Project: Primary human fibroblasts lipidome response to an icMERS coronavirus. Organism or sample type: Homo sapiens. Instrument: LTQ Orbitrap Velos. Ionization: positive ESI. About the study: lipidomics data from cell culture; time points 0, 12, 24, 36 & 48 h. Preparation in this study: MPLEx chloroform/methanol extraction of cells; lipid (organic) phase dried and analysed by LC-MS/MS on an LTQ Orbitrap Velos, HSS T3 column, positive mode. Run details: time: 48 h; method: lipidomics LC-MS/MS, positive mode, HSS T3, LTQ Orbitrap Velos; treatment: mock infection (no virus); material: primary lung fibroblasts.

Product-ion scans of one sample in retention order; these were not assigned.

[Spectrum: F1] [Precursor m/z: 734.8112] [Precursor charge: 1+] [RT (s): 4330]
184.0097 | 16
716.1544 | 5
717.7457 | 100

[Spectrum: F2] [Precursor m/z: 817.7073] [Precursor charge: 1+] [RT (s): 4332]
183.9865 | 100
184.9971 | 22
185.9833 | 6
799.7949 | 27

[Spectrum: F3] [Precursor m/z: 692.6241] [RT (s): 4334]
184.1414 | 6
369.3961 | 22
370.4024 | 54
371.3822 | 31
562.8146 | 4
657.8878 | 5
674.9302 | 38
675.8147 | 100

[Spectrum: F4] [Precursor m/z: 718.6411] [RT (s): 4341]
184.0735 | 46
340.3574 | 100
577.5197 | 7

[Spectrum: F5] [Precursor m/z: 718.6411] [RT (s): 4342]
184.0315 | 8
340.4167 | 100
351.2475 | 4
369.3875 | 32
370.4138 | 65
371.3919 | 34
577.6390 | 22
700.8281 | 9
701.7085 | 18

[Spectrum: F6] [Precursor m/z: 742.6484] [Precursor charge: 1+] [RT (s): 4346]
151.8666 | 18
184.0729 | 88
262.2531 | 16
449.4503 | 16
601.5245 | 24
610.6779 | 46
611.6804 | 100
622.7467 | 22

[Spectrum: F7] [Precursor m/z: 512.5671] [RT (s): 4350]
356.3887 | 23
357.3917 | 95
358.3947 | 100

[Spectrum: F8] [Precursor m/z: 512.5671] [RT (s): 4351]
356.4116 | 19
357.4006 | 96
358.4181 | 100
494.4109 | 6
495.5185 | 15

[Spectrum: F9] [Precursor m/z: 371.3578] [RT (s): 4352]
135.1497 | 25
136.0904 | 24
147.1035 | 26
148.1151 | 24
149.0837 | 28
161.1132 | 29
162.1263 | 32
176.1286 | 30
189.1455 | 27
190.1758 | 31
203.2443 | 28
204.2084 | 39
205.2120 | 24
216.2106 | 33
217.2167 | 23
230.2404 | 38
234.2452 | 42
243.2549 | 39
244.2462 | 100
245.2551 | 48
248.2604 | 28
258.2426 | 62
259.2696 | 43
260.2723 | 71
261.2915 | 28
274.3095 | 46
288.2946 | 47
289.2927 | 40

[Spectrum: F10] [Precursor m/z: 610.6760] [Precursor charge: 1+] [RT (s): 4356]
296.7210 | 9
297.7835 | 11
352.7902 | 9
353.8225 | 17
592.0948 | 100

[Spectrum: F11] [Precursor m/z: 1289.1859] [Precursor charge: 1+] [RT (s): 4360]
431.2130 | 22
460.4191 | 10
487.3542 | 15
543.2424 | 53
588.6838 | 13
652.9459 | 14
669.5922 | 10
678.7825 | 10
680.9013 | 39
714.7625 | 9
725.4252 | 22
907.1849 | 29
907.9360 | 26
945.6998 | 13
1088.8616 | 9
1089.8560 | 43
1177.9370 | 14
1191.5807 | 11
1199.6774 | 10
1201.9268 | 11
1227.5458 | 10
1231.0065 | 13
1231.6248 | 12
1254.1101 | 11
1256.5536 | 16
1270.3601 | 10
1271.3455 | 100
1272.4524 | 31

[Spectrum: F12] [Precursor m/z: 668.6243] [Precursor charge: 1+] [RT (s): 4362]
370.4555 | 100
371.4171 | 63
605.4435 | 4
608.4210 | 4
610.7039 | 5
633.4143 | 5
650.7161 | 19
651.7681 | 13

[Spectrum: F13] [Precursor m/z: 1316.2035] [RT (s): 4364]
389.4245 | 9
572.5903 | 8
600.2033 | 16
633.5256 | 8
676.8208 | 25
678.6867 | 8
680.7998 | 21
682.0197 | 8
689.7013 | 11
699.9059 | 13
708.0944 | 10
710.6771 | 12
781.9224 | 15
800.2241 | 18
945.8223 | 8
1029.5103 | 8
1060.0891 | 12
1146.2793 | 8
1154.6254 | 9
1178.2297 | 9
1207.8506 | 24
1254.3733 | 27
1256.4249 | 14
1266.5494 | 8
1280.5774 | 12
1297.4481 | 10
1298.4447 | 100
1299.2649 | 12

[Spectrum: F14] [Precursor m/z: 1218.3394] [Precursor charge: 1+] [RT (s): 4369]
608.6713 | 46
609.6738 | 100
610.6769 | 64
611.6806 | 10

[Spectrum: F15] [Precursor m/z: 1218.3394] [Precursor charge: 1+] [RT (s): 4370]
608.9843 | 60
609.8070 | 100
610.6806 | 50

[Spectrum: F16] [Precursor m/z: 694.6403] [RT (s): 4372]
327.3865 | 7
369.3903 | 47
370.4211 | 100
371.3890 | 66
676.8458 | 16
677.7410 | 43

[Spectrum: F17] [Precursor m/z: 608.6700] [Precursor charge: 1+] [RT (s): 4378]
296.4097 | 19
352.4946 | 28
590.8106 | 100
591.7914 | 25

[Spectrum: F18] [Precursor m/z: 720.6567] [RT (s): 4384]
184.0002 | 98
244.1659 | 5
311.3173 | 4
351.3729 | 7
352.2744 | 11
353.3308 | 12
370.4230 | 80
371.4343 | 40
563.7184 | 4
578.7198 | 7
579.6896 | 17
590.7773 | 14
592.8215 | 4
608.7128 | 21
660.8245 | 12
661.6694 | 5
667.8314 | 5
674.8947 | 5
686.0680 | 4
702.5958 | 42
703.7768 | 100

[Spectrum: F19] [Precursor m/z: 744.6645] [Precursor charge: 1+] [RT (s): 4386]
184.0732 | 100
375.1414 | 5
603.5349 | 21

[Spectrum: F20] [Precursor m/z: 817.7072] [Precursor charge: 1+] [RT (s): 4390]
183.9667 | 100
185.0003 | 19
185.9944 | 7
799.2205 | 5
799.8292 | 27

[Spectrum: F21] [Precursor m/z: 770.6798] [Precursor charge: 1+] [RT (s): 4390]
123.1158 | 4
146.9821 | 4
184.0732 | 100
369.3465 | 8
565.5507 | 6
711.5309 | 5

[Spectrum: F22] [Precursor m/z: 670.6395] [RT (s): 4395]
209.0761 | 4
212.2563 | 4
249.0899 | 4
286.2816 | 8
296.2790 | 10
303.3400 | 13
371.4127 | 43
383.1386 | 5
461.5206 | 5
500.4886 | 4
523.5937 | 28
539.7504 | 18
552.6711 | 21
553.7490 | 100
572.8027 | 7
580.9631 | 9
584.3655 | 5
585.6685 | 5
594.5361 | 10
597.6198 | 6
611.0566 | 12
612.3872 | 8
623.3109 | 6
629.5154 | 6
634.6401 | 9
652.7440 | 73
653.7184 | 46
654.4348 | 13

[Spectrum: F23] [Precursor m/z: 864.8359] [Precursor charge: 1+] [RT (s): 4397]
184.0750 | 42
495.5510 | 17
537.6169 | 13
563.6827 | 46
565.6951 | 78
577.7997 | 46
579.7305 | 49
591.5399 | 100
592.7339 | 15
593.7100 | 26
605.7452 | 12
606.8585 | 14
619.8693 | 23
682.3627 | 18
743.2177 | 16
790.8800 | 12
801.8238 | 10
804.8591 | 11
805.6523 | 21
806.8759 | 31
811.1111 | 12
821.9929 | 14
830.0400 | 12
836.8887 | 17
847.0582 | 75
847.8662 | 75
848.8959 | 23
855.5770 | 11

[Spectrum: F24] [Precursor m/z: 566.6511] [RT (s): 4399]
328.4555 | 100
356.4941 | 14
370.5333 | 5
412.5729 | 12

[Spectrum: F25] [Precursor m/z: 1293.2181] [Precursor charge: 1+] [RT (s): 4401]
639.8463 | 10
667.8607 | 7
757.8549 | 9
836.5514 | 7
883.0299 | 7
952.2744 | 12
1009.2090 | 7
1012.2068 | 8
1040.0349 | 32
1040.9573 | 12
1041.9902 | 42
1042.8607 | 7
1059.9779 | 22
1060.8569 | 15
1082.1445 | 9
1083.8889 | 11
1110.2373 | 21
1111.0454 | 12
1178.3810 | 10
1184.7341 | 8
1190.4321 | 8
1205.3197 | 12
1220.7661 | 12
1222.0757 | 13
1234.1144 | 17
1258.5929 | 14
1276.4138 | 100
1277.3463 | 36

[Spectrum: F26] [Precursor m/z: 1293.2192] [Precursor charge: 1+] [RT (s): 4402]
535.7750 | 10
829.5624 | 7
986.2055 | 20
1020.3853 | 7
1022.3013 | 12
1039.9978 | 11
1040.7627 | 6
1041.9104 | 57
1060.0416 | 7
1067.5519 | 8
1075.8401 | 8
1082.2181 | 9
1084.1516 | 10
1110.0494 | 5
1130.2550 | 6
1176.8176 | 5
1180.0502 | 9
1204.4742 | 8
1205.5015 | 5
1214.5032 | 5
1233.3374 | 16
1240.4167 | 7
1247.3704 | 7
1256.5450 | 5
1265.5476 | 23
1274.4751 | 20
1275.4014 | 100
1276.4264 | 13

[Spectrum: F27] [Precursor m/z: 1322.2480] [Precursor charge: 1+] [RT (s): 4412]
281.0816 | 10
295.1791 | 16
355.1338 | 21
369.1853 | 10
429.1382 | 7
510.1118 | 10
562.9066 | 13
682.1981 | 19
721.3517 | 14
955.6332 | 18
991.7893 | 13
1008.2691 | 9
1034.2065 | 10
1039.5902 | 11
1041.9595 | 8
1067.4644 | 13
1136.4803 | 12
1190.7142 | 22
1260.8457 | 13
1262.2721 | 22
1264.2581 | 11
1284.6893 | 8
1286.1583 | 8
1290.7566 | 8
1292.2260 | 9
1293.0295 | 16
1303.3246 | 10
1304.4805 | 100

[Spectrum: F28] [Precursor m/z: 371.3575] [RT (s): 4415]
100.9150 | 1
136.1193 | 1
137.1308 | 1
139.9225 | 1
147.1165 | 1
148.1200 | 1
149.1315 | 1
150.1361 | 1
162.1362 | 1
176.1535 | 1
188.1513 | 1
190.1681 | 1
195.0344 | 1
216.1827 | 1
217.1890 | 1
243.2097 | 1
244.2150 | 1
244.8815 | 1
245.2159 | 1
248.2514 | 1
250.8722 | 1
258.2305 | 1
260.2448 | 1
261.2473 | 1
274.2621 | 1
352.3900 | 1
353.3976 | 1
371.3581 | 100

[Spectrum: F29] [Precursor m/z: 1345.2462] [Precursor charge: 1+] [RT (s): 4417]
378.4486 | 10
555.8446 | 13
708.6987 | 17
735.2278 | 32
737.9866 | 9
740.2048 | 11
765.9626 | 9
784.7307 | 23
794.2017 | 9
822.1045 | 21
924.8477 | 10
968.4524 | 18
1145.5613 | 22
1183.5117 | 9
1235.4797 | 12
1243.1660 | 10
1245.4763 | 9
1257.5128 | 24
1261.4846 | 13
1262.1127 | 10
1287.5742 | 10
1292.8531 | 10
1301.4629 | 9
1309.3582 | 11
1326.4678 | 20
1327.5339 | 100
1328.4509 | 23
1336.1370 | 17

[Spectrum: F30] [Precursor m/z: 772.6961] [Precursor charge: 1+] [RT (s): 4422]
95.0850 | 4
123.1166 | 5
184.0733 | 100
369.3526 | 9

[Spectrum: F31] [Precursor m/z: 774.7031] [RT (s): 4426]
183.9811 | 48
369.3826 | 49
370.3875 | 100
371.3595 | 42
390.2935 | 6
756.0148 | 7
756.8699 | 14
757.8028 | 29

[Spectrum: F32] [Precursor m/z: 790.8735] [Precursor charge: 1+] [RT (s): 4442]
184.0735 | 100
185.0772 | 12
186.0777 | 5
790.8737 | 31

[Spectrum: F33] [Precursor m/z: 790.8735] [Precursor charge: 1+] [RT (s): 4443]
184.0551 | 59
184.9302 | 8
409.3509 | 6
534.7255 | 6
535.7040 | 6
552.6044 | 9
592.7913 | 41
605.6361 | 28
649.5749 | 10
731.5149 | 6
732.6594 | 5
748.7102 | 5
756.0021 | 5
771.5903 | 5
772.7977 | 42
773.8571 | 100

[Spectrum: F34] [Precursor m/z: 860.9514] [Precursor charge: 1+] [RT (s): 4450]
370.3820 | 4
843.1112 | 34
843.9417 | 100

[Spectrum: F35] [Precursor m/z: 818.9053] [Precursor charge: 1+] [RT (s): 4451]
124.9997 | 10
184.0733 | 100
185.0769 | 22
186.0776 | 10
562.6277 | 9
800.8951 | 6
818.9050 | 33

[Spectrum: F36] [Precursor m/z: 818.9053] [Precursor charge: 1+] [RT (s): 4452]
184.0305 | 91
185.0073 | 31
186.0349 | 11
534.7473 | 5
562.8036 | 9
575.7281 | 5
800.8735 | 49
801.9197 | 100

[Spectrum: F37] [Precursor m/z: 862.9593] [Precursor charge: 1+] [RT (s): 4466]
110.0138 | 9
115.9816 | 8
184.0734 | 71
259.2420 | 10
326.7809 | 10
334.8129 | 9
378.3517 | 11
495.2413 | 27
569.7054 | 8
617.8251 | 7
631.5831 | 8
720.3303 | 9
862.9679 | 100

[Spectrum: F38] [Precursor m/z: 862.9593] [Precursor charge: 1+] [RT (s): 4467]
495.3526 | 7
563.6426 | 6
590.9226 | 4
591.7770 | 5
804.7758 | 25
843.9031 | 6
844.9807 | 29
845.9694 | 100
862.9682 | 51

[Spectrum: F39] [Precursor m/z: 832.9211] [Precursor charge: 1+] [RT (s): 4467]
142.0225 | 4
159.8615 | 6
184.0733 | 100
185.0751 | 5
186.0765 | 7
215.8796 | 5
221.9020 | 6
235.9030 | 4
304.2126 | 6
373.8037 | 5
406.7098 | 5
501.1479 | 5
626.0579 | 5
814.9067 | 8
832.9318 | 26

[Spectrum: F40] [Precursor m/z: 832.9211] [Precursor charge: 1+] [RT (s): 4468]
184.1076 | 18
307.3129 | 5
355.1552 | 14
356.2955 | 6
438.1431 | 7
463.4960 | 25
464.4427 | 32
465.4941 | 5
535.6298 | 16
561.6220 | 10
575.6151 | 4
607.5919 | 6
608.8069 | 6
632.6133 | 4
650.8652 | 5
691.8376 | 12
759.6008 | 4
773.6403 | 21
774.8024 | 8
777.0453 | 5
787.0951 | 5
800.6843 | 4
814.9133 | 57
816.0294 | 100

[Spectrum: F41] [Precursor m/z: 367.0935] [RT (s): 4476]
95.0859 | 100
109.1011 | 67
123.1177 | 53
147.1157 | 60
159.1165 | 79
171.9651 | 47
213.1663 | 49
219.9830 | 45
223.9426 | 48
271.7452 | 52

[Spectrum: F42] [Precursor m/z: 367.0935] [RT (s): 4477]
307.2447 | 12
308.2840 | 6
309.1024 | 100
325.3275 | 4
331.3486 | 4
340.1488 | 37
348.3903 | 6
349.3555 | 30

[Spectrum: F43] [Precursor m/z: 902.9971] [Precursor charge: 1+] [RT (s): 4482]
603.7297 | 17
884.1276 | 6
885.1555 | 30
886.0200 | 100

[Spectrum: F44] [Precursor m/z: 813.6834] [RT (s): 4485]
184.0291 | 100
794.8921 | 5
795.8599 | 34
796.7045 | 6

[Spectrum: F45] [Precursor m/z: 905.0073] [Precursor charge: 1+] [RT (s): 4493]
603.8573 | 5
605.7090 | 8
633.7050 | 4
844.9902 | 6
886.2557 | 6
887.3135 | 26
888.0245 | 100
888.8961 | 5

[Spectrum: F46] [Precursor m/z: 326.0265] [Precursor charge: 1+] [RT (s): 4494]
183.1723 | 9
193.1174 | 6
238.1506 | 5
266.1521 | 100
267.0586 | 44
268.1320 | 6
280.3496 | 11
284.2811 | 7
290.2929 | 5
298.3070 | 6
308.3495 | 46
309.2269 | 17
317.2462 | 5

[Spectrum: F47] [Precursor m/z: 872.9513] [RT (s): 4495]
184.1818 | 11
380.6707 | 4
477.4197 | 4
487.4343 | 4
492.5441 | 6
495.0987 | 7
575.7938 | 11
599.7958 | 5
604.7683 | 4
636.9589 | 22
687.9307 | 7
731.7457 | 5
774.1423 | 4
788.0463 | 4
813.0406 | 20
813.7954 | 20
814.8680 | 15
827.7500 | 7
837.1180 | 11
838.1559 | 37
855.1884 | 67
856.0712 | 100

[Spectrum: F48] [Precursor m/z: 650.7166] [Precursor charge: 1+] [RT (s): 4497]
328.4045 | 100
356.4228 | 51
632.8179 | 10
633.8725 | 5

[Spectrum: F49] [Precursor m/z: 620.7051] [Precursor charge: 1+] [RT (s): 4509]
619.6940 | 13
620.4886 | 1
620.7059 | 100
620.8802 | 1
620.9670 | 1

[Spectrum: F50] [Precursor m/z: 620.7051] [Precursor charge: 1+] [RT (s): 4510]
619.9769 | 14
620.9082 | 100

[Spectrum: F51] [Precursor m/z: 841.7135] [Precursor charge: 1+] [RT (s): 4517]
183.9759 | 100
756.7845 | 6
782.7392 | 8
823.8513 | 38
824.8969 | 4
